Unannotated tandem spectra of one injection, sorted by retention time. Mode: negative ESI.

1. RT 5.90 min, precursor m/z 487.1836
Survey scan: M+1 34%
• pic 73.040 / 70
• pic 85.040 / 7
• pic 173.058 / 8
• pic 215.790 / 27
• pic 259.107 / 100
• pic 414.165 / 4
• pic 487.184 / 57

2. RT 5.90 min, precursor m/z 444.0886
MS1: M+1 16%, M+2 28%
• pic 160.842 / 7
• pic 162.839 / 100
• pic 215.917 / 7
• pic 444.088 / 37

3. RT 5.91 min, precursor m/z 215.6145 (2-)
• pic 125.872 / 100
• pic 126.881 / 8
• pic 157.863 / 28
• pic 166.992 / 4
• pic 182.860 / 7
• pic 194.987 / 7

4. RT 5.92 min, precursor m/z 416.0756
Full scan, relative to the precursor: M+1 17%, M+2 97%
• pic 160.842 / 100
• pic 416.076 / 35

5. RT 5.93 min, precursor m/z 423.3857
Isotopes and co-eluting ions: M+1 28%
• pic 60.923 / 1
• pic 158.893 / 1
• pic 159.894 / 1
• pic 166.832 / 1
• pic 382.994 / 1
• pic 402.987 / 1
• pic 423.385 / 100

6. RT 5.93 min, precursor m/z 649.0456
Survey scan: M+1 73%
• pic 60.066 / 1
• pic 126.075 / 1
• pic 175.190 / 1
• pic 213.015 / 3
• pic 219.040 / 5
• pic 276.134 / 1
• pic 279.050 / 1
• pic 279.755 / 1
• pic 327.007 / 1
• pic 347.010 / 2
• pic 367.021 / 3
• pic 387.026 / 4
• pic 434.022 / 2
• pic 435.022 / 21
• pic 580.046 / 3
• pic 586.600 / 2
• pic 629.043 / 4
• pic 649.046 / 100

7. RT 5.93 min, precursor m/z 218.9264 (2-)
• pic 129.866 / 5
• pic 160.842 / 100
• pic 174.990 / 10
• pic 178.992 / 6
• pic 198.983 / 6
• pic 198.999 / 7
• pic 201.835 / 9

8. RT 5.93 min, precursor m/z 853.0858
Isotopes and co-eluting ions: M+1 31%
• pic 60.918 / 40
• pic 60.922 / 22
• pic 213.015 / 25
• pic 279.236 / 32
• pic 702.162 / 32
• pic 853.087 / 100

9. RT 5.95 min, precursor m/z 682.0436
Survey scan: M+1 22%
• pic 92.994 / 6
• pic 143.011 / 22
• pic 160.842 / 7
• pic 213.014 / 36
• pic 215.822 / 38
• pic 229.010 / 7
• pic 453.034 / 100
• pic 498.333 / 4
• pic 650.053 / 12
• pic 682.041 / 49

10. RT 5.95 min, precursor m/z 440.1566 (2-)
• pic 60.923 / 9
• pic 125.873 / 26
• pic 126.880 / 30
• pic 157.863 / 6
• pic 158.846 / 67
• pic 160.842 / 7
• pic 181.897 / 6
• pic 184.877 / 7
• pic 202.887 / 19
• pic 256.900 / 4
• pic 381.107 / 100
• pic 400.986 / 4
• pic 440.157 / 35

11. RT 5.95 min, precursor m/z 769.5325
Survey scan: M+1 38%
• pic 60.921 / 10
• pic 96.959 / 8
• pic 160.842 / 4
• pic 161.185 / 4
• pic 231.899 / 5
• pic 234.073 / 5
• pic 255.233 / 100
• pic 335.191 / 5
• pic 701.543 / 11
• pic 769.532 / 48

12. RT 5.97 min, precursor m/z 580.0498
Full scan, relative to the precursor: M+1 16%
• pic 90.093 / 1
• pic 115.864 / 1
• pic 127.114 / 1
• pic 216.264 / 6
• pic 315.320 / 1
• pic 367.035 / 8
• pic 491.041 / 2
• pic 559.037 / 1
• pic 560.042 / 2
• pic 580.050 / 100

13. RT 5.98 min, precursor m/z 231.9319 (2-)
• pic 84.938 / 13
• pic 99.925 / 52
• pic 100.933 / 25
• pic 115.920 / 31
• pic 116.928 / 27
• pic 127.869 / 100
• pic 128.878 / 9
• pic 129.936 / 19
• pic 142.943 / 18
• pic 143.951 / 27
• pic 144.923 / 13
• pic 159.860 / 22
• pic 175.941 / 54
• pic 181.897 / 7
• pic 186.935 / 27
• pic 187.942 / 30
• pic 216.308 / 21
• pic 218.924 / 8

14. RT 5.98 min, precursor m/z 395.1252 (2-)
• pic 60.707 / 5
• pic 96.959 / 5
• pic 156.894 / 100
• pic 216.280 / 13
• pic 216.307 / 7
• pic 286.994 / 6
• pic 307.000 / 5
• pic 314.986 / 5
• pic 334.995 / 6
• pic 374.998 / 8
• pic 395.125 / 77

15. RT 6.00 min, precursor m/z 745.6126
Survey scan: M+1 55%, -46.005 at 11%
• pic 60.925 / 10
• pic 60.928 / 21
• pic 75.992 / 10
• pic 215.066 / 100
• pic 215.092 / 42
• pic 245.914 / 10
• pic 301.708 / 17
• pic 497.313 / 11

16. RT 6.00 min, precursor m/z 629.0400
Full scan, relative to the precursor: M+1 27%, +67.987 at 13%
• pic 162.839 / 3
• pic 301.702 / 2
• pic 609.031 / 3
• pic 629.040 / 100

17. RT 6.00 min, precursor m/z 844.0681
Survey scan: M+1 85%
• pic 60.923 / 100
• pic 101.249 / 34
• pic 104.446 / 34
• pic 115.765 / 33
• pic 236.459 / 31
• pic 261.389 / 33
• pic 283.727 / 38
• pic 475.145 / 35

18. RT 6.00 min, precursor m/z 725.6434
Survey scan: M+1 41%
• pic 60.920 / 100
• pic 64.978 / 37
• pic 228.844 / 33
• pic 596.798 / 41
• pic 701.298 / 45

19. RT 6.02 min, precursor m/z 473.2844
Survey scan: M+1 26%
• pic 58.989 / 1
• pic 83.883 / 1
• pic 133.024 / 1
• pic 158.860 / 2
• pic 166.993 / 1
• pic 190.191 / 1
• pic 205.160 / 3
• pic 219.019 / 5
• pic 219.042 / 3
• pic 254.061 / 1
• pic 392.982 / 2
• pic 412.986 / 2
• pic 432.987 / 2
• pic 457.259 / 2
• pic 473.284 / 100

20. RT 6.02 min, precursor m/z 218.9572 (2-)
• pic 160.842 / 100
• pic 170.987 / 5
• pic 174.990 / 16
• pic 178.993 / 9
• pic 198.981 / 6
• pic 199.000 / 9
• pic 201.834 / 8

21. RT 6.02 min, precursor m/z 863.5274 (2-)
• pic 213.014 / 25
• pic 215.567 / 70
• pic 215.593 / 100
• pic 347.008 / 21
• pic 367.016 / 22
• pic 435.019 / 63
• pic 580.048 / 22
• pic 649.037 / 22
• pic 682.024 / 18

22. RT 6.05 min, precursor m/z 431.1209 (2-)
• pic 57.009 / 5
• pic 60.923 / 7
• pic 143.049 / 5
• pic 171.056 / 6
• pic 173.058 / 45
• pic 199.037 / 63
• pic 231.010 / 6
• pic 231.075 / 100
• pic 370.991 / 5
• pic 390.992 / 9
• pic 411.005 / 10
• pic 431.117 / 24

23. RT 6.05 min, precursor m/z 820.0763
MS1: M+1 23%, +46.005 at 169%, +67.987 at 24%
• pic 60.923 / 36
• pic 249.798 / 18
• pic 301.707 / 28
• pic 701.929 / 21
• pic 820.075 / 100

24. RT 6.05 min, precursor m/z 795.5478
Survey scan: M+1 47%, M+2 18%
• pic 60.917 / 6
• pic 60.921 / 16
• pic 60.925 / 8
• pic 281.249 / 100
• pic 375.667 / 7
• pic 513.292 / 9
• pic 795.545 / 49

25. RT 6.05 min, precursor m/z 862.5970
• pic 77.954 / 10
• pic 94.118 / 10
• pic 116.132 / 11
• pic 213.015 / 30
• pic 214.805 / 12
• pic 215.759 / 100
• pic 294.096 / 11
• pic 387.226 / 11
• pic 413.147 / 11
• pic 435.015 / 13
• pic 500.693 / 11
• pic 604.035 / 12

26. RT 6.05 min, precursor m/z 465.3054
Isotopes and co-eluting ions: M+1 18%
• pic 96.959 / 94
• pic 125.872 / 5
• pic 407.120 / 10
• pic 465.303 / 100

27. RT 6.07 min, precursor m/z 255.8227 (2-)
• pic 219.845 / 100

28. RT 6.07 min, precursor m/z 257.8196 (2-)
• pic 219.846 / 47
• pic 221.843 / 100

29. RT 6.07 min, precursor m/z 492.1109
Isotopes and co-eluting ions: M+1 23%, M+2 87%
• pic 77.104 / 6
• pic 96.959 / 14
• pic 160.841 / 7
• pic 164.837 / 8
• pic 184.877 / 14
• pic 202.842 / 8
• pic 202.888 / 15
• pic 219.048 / 28
• pic 220.854 / 100
• pic 298.077 / 7
• pic 456.134 / 54
• pic 492.115 / 10

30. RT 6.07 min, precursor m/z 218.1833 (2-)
• pic 127.870 / 100
• pic 128.877 / 8
• pic 158.846 / 26
• pic 159.860 / 33
• pic 172.867 / 4
• pic 174.989 / 11
• pic 178.992 / 6
• pic 181.897 / 6
• pic 198.981 / 6
• pic 198.999 / 7

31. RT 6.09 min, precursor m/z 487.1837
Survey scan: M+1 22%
• pic 73.040 / 77
• pic 85.040 / 9
• pic 173.059 / 10
• pic 215.797 / 41
• pic 259.107 / 100
• pic 487.184 / 62

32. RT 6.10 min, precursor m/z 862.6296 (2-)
• pic 60.918 / 46
• pic 60.921 / 51
• pic 64.727 / 32
• pic 95.657 / 32
• pic 127.250 / 30
• pic 141.956 / 29
• pic 183.317 / 33
• pic 185.720 / 30
• pic 213.015 / 82
• pic 301.706 / 100
• pic 315.811 / 34
• pic 352.412 / 31
• pic 435.021 / 41
• pic 701.625 / 65

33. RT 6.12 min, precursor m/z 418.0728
• pic 160.842 / 5
• pic 162.839 / 100
• pic 216.125 / 11
• pic 418.075 / 31

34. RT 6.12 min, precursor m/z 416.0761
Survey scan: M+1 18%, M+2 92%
• pic 160.842 / 100
• pic 216.044 / 4
• pic 216.071 / 7
• pic 416.076 / 28

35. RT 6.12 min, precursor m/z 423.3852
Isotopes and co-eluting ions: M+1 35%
• pic 156.162 / 2
• pic 158.893 / 4
• pic 159.838 / 1
• pic 159.894 / 3
• pic 215.840 / 17
• pic 362.993 / 1
• pic 382.993 / 2
• pic 402.982 / 2
• pic 414.975 / 2
• pic 423.386 / 100

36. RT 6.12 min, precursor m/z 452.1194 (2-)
• pic 60.757 / 9
• pic 79.322 / 4
• pic 116.116 / 4
• pic 125.872 / 100
• pic 126.881 / 14
• pic 157.863 / 30
• pic 213.015 / 5
• pic 215.831 / 48
• pic 407.121 / 58
• pic 412.017 / 4
• pic 432.020 / 8

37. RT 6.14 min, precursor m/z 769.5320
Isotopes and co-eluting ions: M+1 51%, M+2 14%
• pic 219.006 / 8
• pic 255.233 / 100
• pic 513.290 / 7
• pic 769.531 / 55

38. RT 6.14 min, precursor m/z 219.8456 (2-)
• pic 129.867 / 1
• pic 160.842 / 19
• pic 184.876 / 1
• pic 201.835 / 2
• pic 201.880 / 1
• pic 202.887 / 2
• pic 219.845 / 100

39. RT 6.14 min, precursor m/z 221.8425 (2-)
• pic 162.839 / 29
• pic 176.837 / 3
• pic 203.831 / 3
• pic 221.843 / 100

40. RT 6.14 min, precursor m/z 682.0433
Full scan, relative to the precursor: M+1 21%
• pic 76.104 / 4
• pic 89.090 / 4
• pic 92.995 / 6
• pic 100.882 / 4
• pic 143.011 / 18
• pic 204.030 / 4
• pic 213.014 / 39
• pic 215.813 / 16
• pic 215.840 / 38
• pic 229.011 / 8
• pic 239.012 / 6
• pic 453.034 / 100
• pic 625.455 / 4
• pic 650.051 / 8
• pic 682.043 / 52

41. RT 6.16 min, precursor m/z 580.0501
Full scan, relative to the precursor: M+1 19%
• pic 51.895 / 1
• pic 60.922 / 1
• pic 60.925 / 1
• pic 210.867 / 1
• pic 212.900 / 1
• pic 261.972 / 1
• pic 265.298 / 1
• pic 267.183 / 1
• pic 367.035 / 7
• pic 471.030 / 1
• pic 491.047 / 1
• pic 559.036 / 2
• pic 560.045 / 2
• pic 580.050 / 100

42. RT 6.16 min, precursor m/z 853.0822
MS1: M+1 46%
• pic 78.081 / 22
• pic 154.076 / 23
• pic 180.080 / 23
• pic 219.119 / 91
• pic 219.143 / 41
• pic 239.162 / 27
• pic 279.235 / 39
• pic 643.964 / 24
• pic 853.080 / 100

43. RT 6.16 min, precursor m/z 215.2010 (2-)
• pic 125.872 / 100
• pic 126.880 / 6
• pic 157.863 / 28
• pic 166.992 / 8
• pic 170.871 / 5
• pic 182.860 / 15
• pic 194.988 / 14
• pic 219.131 / 6

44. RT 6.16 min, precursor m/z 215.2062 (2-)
• pic 122.893 / 4
• pic 125.872 / 100
• pic 126.880 / 8
• pic 128.995 / 4
• pic 157.862 / 25
• pic 166.993 / 11
• pic 170.871 / 4
• pic 182.859 / 14
• pic 194.987 / 14
• pic 195.007 / 5
• pic 219.131 / 6

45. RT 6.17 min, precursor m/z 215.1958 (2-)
• pic 122.893 / 5
• pic 125.872 / 100
• pic 126.880 / 7
• pic 128.995 / 4
• pic 157.863 / 26
• pic 166.992 / 8
• pic 182.859 / 12
• pic 194.987 / 14
• pic 219.114 / 6

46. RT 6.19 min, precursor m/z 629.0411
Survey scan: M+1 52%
• pic 126.956 / 1
• pic 160.842 / 2
• pic 167.035 / 2
• pic 200.001 / 2
• pic 219.041 / 6
• pic 522.456 / 2
• pic 608.241 / 2
• pic 609.031 / 2
• pic 629.039 / 100

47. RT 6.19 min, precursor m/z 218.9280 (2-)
• pic 60.921 / 6
• pic 60.925 / 7
• pic 61.987 / 6
• pic 127.869 / 9
• pic 129.866 / 12
• pic 160.842 / 100
• pic 166.865 / 6
• pic 170.987 / 12
• pic 174.990 / 35
• pic 175.038 / 8
• pic 178.994 / 19
• pic 184.876 / 8
• pic 190.993 / 8
• pic 198.981 / 17
• pic 199.001 / 21
• pic 201.835 / 30
• pic 201.879 / 8
• pic 202.887 / 8

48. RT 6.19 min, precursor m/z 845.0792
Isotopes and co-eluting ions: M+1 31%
• pic 59.978 / 23
• pic 60.927 / 40
• pic 60.931 / 49
• pic 536.971 / 27
• pic 710.547 / 51
• pic 845.077 / 100

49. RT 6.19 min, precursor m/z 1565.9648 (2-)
• pic 127.300 / 50
• pic 187.729 / 52
• pic 197.442 / 49
• pic 350.606 / 41
• pic 352.227 / 44
• pic 435.573 / 41
• pic 457.272 / 52
• pic 712.101 / 100
• pic 712.243 / 80
• pic 739.020 / 44
• pic 964.126 / 81

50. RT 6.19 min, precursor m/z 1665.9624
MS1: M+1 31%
• pic 116.248 / 26
• pic 152.951 / 28
• pic 159.234 / 27
• pic 331.761 / 29
• pic 360.172 / 33
• pic 468.421 / 32
• pic 712.196 / 100
• pic 1082.571 / 40

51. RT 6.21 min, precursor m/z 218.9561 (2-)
• pic 127.869 / 5
• pic 129.866 / 14
• pic 132.990 / 7
• pic 142.897 / 5
• pic 158.892 / 9
• pic 159.893 / 5
• pic 160.842 / 100
• pic 170.987 / 14
• pic 174.989 / 34
• pic 175.037 / 8
• pic 178.992 / 17
• pic 184.877 / 7
• pic 190.992 / 11
• pic 198.982 / 18
• pic 199.000 / 22
• pic 201.835 / 14
• pic 201.879 / 7
• pic 202.887 / 11

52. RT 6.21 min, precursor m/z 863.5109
• pic 83.959 / 10
• pic 93.960 / 9
• pic 107.135 / 11
• pic 207.798 / 11
• pic 213.014 / 27
• pic 215.960 / 100
• pic 661.752 / 10

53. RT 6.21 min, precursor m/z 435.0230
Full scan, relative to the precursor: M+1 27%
• pic 126.880 / 1
• pic 307.000 / 1
• pic 327.007 / 2
• pic 347.013 / 3
• pic 374.991 / 1
• pic 395.008 / 1
• pic 415.022 / 3
• pic 435.023 / 100

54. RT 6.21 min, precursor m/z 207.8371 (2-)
• pic 125.872 / 54
• pic 127.870 / 100
• pic 157.863 / 13
• pic 159.860 / 25
• pic 162.839 / 41
• pic 163.847 / 38
• pic 207.837 / 5

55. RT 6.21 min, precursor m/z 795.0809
• pic 60.921 / 7
• pic 96.959 / 6
• pic 281.249 / 100
• pic 513.293 / 8
• pic 701.272 / 5
• pic 795.082 / 5

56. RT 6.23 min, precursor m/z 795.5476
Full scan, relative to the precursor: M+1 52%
• pic 215.754 / 24
• pic 281.249 / 100
• pic 513.290 / 7
• pic 795.547 / 44

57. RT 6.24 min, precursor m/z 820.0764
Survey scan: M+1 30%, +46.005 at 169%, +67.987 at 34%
• pic 60.921 / 28
• pic 454.894 / 12
• pic 620.878 / 11
• pic 701.584 / 16
• pic 820.076 / 100

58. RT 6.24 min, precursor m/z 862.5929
• pic 213.015 / 100
• pic 228.848 / 29
• pic 254.959 / 30
• pic 282.892 / 35
• pic 301.709 / 38
• pic 410.922 / 44
• pic 530.665 / 39
• pic 639.758 / 36

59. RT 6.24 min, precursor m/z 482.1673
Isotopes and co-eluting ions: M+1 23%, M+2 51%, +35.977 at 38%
• pic 125.872 / 51
• pic 126.880 / 20
• pic 155.882 / 5
• pic 157.862 / 13
• pic 168.891 / 7
• pic 409.078 / 6
• pic 409.138 / 100
• pic 441.996 / 4
• pic 462.012 / 5

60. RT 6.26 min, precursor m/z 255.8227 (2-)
• pic 219.846 / 100

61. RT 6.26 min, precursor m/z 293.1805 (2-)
• pic 60.923 / 3
• pic 96.959 / 48
• pic 252.988 / 5
• pic 272.999 / 5
• pic 293.180 / 100

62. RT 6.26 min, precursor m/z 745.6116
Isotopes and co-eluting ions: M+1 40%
• pic 85.946 / 10
• pic 89.122 / 9
• pic 215.989 / 100
• pic 249.738 / 10

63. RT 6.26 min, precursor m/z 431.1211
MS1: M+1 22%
• pic 57.008 / 4
• pic 143.049 / 5
• pic 160.842 / 7
• pic 162.839 / 5
• pic 171.055 / 7
• pic 173.058 / 40
• pic 199.037 / 67
• pic 215.984 / 28
• pic 231.011 / 8
• pic 231.075 / 100
• pic 390.993 / 10
• pic 411.004 / 12
• pic 431.119 / 15

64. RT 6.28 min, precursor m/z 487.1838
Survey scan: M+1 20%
• pic 73.040 / 72
• pic 85.040 / 6
• pic 173.058 / 10
• pic 215.796 / 35
• pic 259.107 / 100
• pic 426.985 / 5
• pic 487.184 / 61

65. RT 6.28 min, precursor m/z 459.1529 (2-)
• pic 219.117 / 7
• pic 245.091 / 100
• pic 459.153 / 29

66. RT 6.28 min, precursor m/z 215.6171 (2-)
• pic 125.872 / 100
• pic 126.880 / 8
• pic 157.863 / 26
• pic 166.993 / 4
• pic 170.871 / 4
• pic 194.987 / 8

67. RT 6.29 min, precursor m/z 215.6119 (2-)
• pic 125.872 / 100
• pic 126.880 / 8
• pic 157.862 / 25
• pic 166.992 / 4
• pic 170.870 / 4
• pic 194.988 / 7

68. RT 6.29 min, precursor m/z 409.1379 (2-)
• pic 60.721 / 3
• pic 125.872 / 22
• pic 126.880 / 59
• pic 216.160 / 17
• pic 340.984 / 3
• pic 348.995 / 3
• pic 368.986 / 3
• pic 388.984 / 3
• pic 409.138 / 100

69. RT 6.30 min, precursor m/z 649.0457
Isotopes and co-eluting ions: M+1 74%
• pic 213.015 / 3
• pic 216.111 / 12
• pic 216.137 / 2
• pic 241.787 / 1
• pic 327.006 / 2
• pic 347.013 / 5
• pic 367.021 / 2
• pic 387.025 / 2
• pic 435.023 / 21
• pic 580.050 / 2
• pic 629.037 / 3
• pic 649.046 / 100

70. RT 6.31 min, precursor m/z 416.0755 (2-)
• pic 160.842 / 100
• pic 216.122 / 6
• pic 416.076 / 29

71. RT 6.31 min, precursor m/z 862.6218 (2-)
• pic 60.920 / 52
• pic 64.737 / 25
• pic 136.293 / 26
• pic 164.074 / 28
• pic 213.014 / 100
• pic 264.707 / 27
• pic 487.596 / 28
• pic 702.411 / 31

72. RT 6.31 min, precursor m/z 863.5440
• pic 213.015 / 100
• pic 219.010 / 33
• pic 221.773 / 32
• pic 435.026 / 34
• pic 439.810 / 30
• pic 820.200 / 28

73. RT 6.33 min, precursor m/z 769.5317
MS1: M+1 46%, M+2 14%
• pic 219.001 / 7
• pic 255.233 / 100
• pic 513.290 / 11
• pic 769.532 / 94

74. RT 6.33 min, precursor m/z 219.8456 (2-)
• pic 129.867 / 1
• pic 160.842 / 12
• pic 184.876 / 1
• pic 201.835 / 3
• pic 201.881 / 1
• pic 202.887 / 1
• pic 219.845 / 100

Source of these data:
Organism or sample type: Danio rerio
Mass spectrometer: Thermo Q Exactive HF-X Orbitrap
Preparation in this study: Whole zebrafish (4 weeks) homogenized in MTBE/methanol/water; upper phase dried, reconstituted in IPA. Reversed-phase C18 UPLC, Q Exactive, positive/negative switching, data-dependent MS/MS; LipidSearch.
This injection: material: muscle; time: 4 weeks; method: reversed phase C18, positive/negative switching, lipidomics; genotype: wild type; chromatography: Reversed phase; ACQUITY UPLC BEH C18 (100 x 2.1mm,1.7um)
Title: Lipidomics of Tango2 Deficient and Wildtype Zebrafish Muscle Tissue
